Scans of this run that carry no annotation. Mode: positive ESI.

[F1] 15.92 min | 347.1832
335.1661|112
321.2349|148
321.1570|382
307.2166|999
303.1472|317
289.2076|591
189.0060|238
177.0053|142
174.9899|269
173.0105|225

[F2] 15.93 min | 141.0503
127.0344|999
125.0385|32
123.0561|33
113.0188|685
99.0030|21
96.9623|63
95.0084|74
82.9468|36

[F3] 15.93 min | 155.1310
141.0136|555
127.0346|165
124.9542|128
122.9749|229
120.9593|116
113.0188|999
108.9591|795
106.9435|760
99.0033|107
60.0810|662

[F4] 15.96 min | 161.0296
147.0407|72
147.0146|55
146.9740|51
133.0249|89
129.0301|970
127.0345|393
115.0145|999
113.0187|115
97.0040|80
96.9375|95

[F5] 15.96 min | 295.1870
268.9071|106
266.9143|85
254.8874|104
250.8957|140
248.9010|131
236.8766|156
226.8945|114
208.8819|128
84.9595|109
60.0809|999

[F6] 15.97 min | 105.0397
103.0545|92
88.0756|999
70.0651|629
60.0445|106

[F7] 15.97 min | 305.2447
305.2437|999
276.9026|21
274.1244|22
259.2419|43
258.8904|33
157.0964|22
109.8445|15
90.9766|46
84.9596|86
57.0700|16

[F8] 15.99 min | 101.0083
69.0699|310
59.0493|999
55.0541|39

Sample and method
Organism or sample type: Mus musculus
Acquired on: Q Exactive HF
Material: pancreatic islets
Study: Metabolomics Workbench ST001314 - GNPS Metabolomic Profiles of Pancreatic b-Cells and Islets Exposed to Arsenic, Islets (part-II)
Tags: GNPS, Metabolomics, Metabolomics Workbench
